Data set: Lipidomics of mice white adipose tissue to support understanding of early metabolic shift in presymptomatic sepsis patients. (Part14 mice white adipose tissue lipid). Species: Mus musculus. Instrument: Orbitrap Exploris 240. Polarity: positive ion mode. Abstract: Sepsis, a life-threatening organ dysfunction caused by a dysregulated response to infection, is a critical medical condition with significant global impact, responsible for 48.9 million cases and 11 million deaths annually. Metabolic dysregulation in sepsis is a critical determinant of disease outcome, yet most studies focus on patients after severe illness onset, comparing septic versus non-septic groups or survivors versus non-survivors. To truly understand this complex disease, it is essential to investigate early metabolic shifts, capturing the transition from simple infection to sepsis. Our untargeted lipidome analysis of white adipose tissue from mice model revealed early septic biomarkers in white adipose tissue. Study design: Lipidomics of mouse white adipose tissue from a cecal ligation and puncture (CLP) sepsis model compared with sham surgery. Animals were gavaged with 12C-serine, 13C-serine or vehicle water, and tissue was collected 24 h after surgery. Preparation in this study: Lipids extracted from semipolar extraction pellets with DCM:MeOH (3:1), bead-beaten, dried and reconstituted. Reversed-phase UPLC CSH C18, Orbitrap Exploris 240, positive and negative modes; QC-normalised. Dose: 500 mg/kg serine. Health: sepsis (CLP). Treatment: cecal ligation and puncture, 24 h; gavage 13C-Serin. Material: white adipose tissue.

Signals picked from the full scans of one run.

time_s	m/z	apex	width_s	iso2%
98	333.300	6.8e5	11	-
98	350.327	3.0e5	11	-
100	595.137	2.9e5	9	-
101	532.421	6.1e5	5	7
101	441.321	4.8e5	4	-
101	504.389	4.3e5	5	-
101	381.300	3.6e5	4	-
101	476.358	3.2e5	4	-
101	481.314	3.1e5	4	-
104	505.087	1.1e6	4	30
104	523.097	1.1e6	6	29
104	540.124	9.0e5	4	34
104	568.155	5.5e5	4	31
104	399.326	3.5e5	3	-
106	462.313	7.4e5	4	-
108	464.410	2.0e6	4	6
110	716.552	3.9e5	3	-
110	312.362	3.0e5	5	-
110	382.368	3.1e6	4	3
111	300.290	7.5e5	4	-
112	521.118	6.4e5	5	23
112	672.526	4.3e5	5	-
112	584.188	3.6e5	4	38
112	630.171	3.9e5	4	35
112	392.201	3.6e5	3	-
113	523.097	3.8e6	4	32
113	540.124	1.0e6	3	26
113	428.374	8.5e5	5	-
113	505.087	8.3e5	5	31
113	568.155	7.6e5	3	32
113	300.145	2.9e5	31	-
115	628.500	6.0e5	4	8
116	427.303	8.0e5	5	-
116	387.311	7.2e5	4	-
116	546.353	4.4e5	5	-
116	369.384	3.5e5	4	-
116	450.379	3.8e5	4	-
118	584.473	6.4e5	3	-
118	454.389	3.1e5	3	-
118	314.342	1.0e6	3	-
